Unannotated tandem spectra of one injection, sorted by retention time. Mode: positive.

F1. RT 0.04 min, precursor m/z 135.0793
Ion m/z  RA
56.037  2
83.024  3
84.032  11
91.054  3
93.045  100
94.053  79
95.056  4
95.060  5
135.079  67

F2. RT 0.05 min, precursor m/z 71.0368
Ion m/z  RA
53.003  2
53.039  3
55.018  40
55.055  100
56.050  3
57.058  24
71.033  21
71.037  80

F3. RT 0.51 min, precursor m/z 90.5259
Ion m/z  RA
56.965  100
70.013  2
71.029  13
72.081  2
72.937  3
79.018  14
80.035  4
87.004  4
88.023  10

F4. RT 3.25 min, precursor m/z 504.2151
Ion m/z  RA
86.097  5
108.081  5
148.076  2
210.043  2
212.107  3
226.123  4
254.117  12
255.121  3
379.065  3
379.086  4
379.132  100
380.135  25
381.132  6

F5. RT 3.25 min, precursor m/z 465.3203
Ion m/z  RA
70.065  49
81.070  81
86.097  71
95.087  49
99.080  80
107.086  47
113.098  46
120.081  96
126.024  59
128.018  70
145.101  50
209.133  47
287.200  71
342.158  100

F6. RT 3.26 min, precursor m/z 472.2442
Ion m/z  RA
86.096  3
124.076  6
168.066  6
180.102  100
181.105  13
303.169  29
304.173  7
347.160  26
348.164  7
472.245  4

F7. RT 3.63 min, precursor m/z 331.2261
Ion m/z  RA
81.070  58
83.086  35
95.085  39
107.086  36
109.101  35
119.086  32
135.117  44
147.117  50
151.075  36
159.117  37
161.132  96
175.148  38
231.138  48
313.215  100

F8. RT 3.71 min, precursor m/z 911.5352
Ion m/z  RA
335.236  15
336.240  4
353.247  51
354.250  13
355.262  6
371.258  100
372.261  30
373.269  6
389.269  27
390.272  5
406.297  4
407.279  9
424.306  35
425.309  12

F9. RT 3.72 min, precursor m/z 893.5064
Ion m/z  RA
159.117  3
227.143  3
245.153  3
259.169  3
335.237  13
353.247  48
354.251  10
355.263  11
371.258  100
372.261  21
373.273  10
389.269  20
390.272  3
407.279  5

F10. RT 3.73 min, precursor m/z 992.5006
Ion m/z  RA
235.169  7
335.236  14
353.247  44
354.251  13
355.263  97
356.266  7
371.258  100
372.262  28
373.273  73
389.268  10
406.294  7
408.311  9
424.306  73
425.309  22

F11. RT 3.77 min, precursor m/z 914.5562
Ion m/z  RA
159.117  5
213.164  5
337.252  5
353.247  21
354.251  8
355.263  100
356.266  32
371.258  25
372.261  10
373.273  74
374.277  22
389.269  14
390.272  6
408.313  7

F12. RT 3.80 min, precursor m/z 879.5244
Ion m/z  RA
107.085  3
145.101  3
159.117  3
199.148  3
213.164  7
227.179  4
241.195  4
245.153  3
319.241  4
337.252  5
355.263  100
356.266  27
373.273  57
374.277  16

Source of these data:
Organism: Mus musculus
MS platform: Q-Exactive
Preparation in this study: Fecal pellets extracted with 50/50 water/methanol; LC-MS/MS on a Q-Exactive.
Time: collection 9
Treatment: room air control
Cage: 7
Material: feces
Medium: high-fat diet
Genotype: LDLR knockout
Latitude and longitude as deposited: 32.84 N, 117.26 W
Dose: 6 weeks
Setting: On counter
Extract: 50/50 water/methanol
Project: Mouse Fecal Metabolites
Tags: Mouse, Fecal, Feces
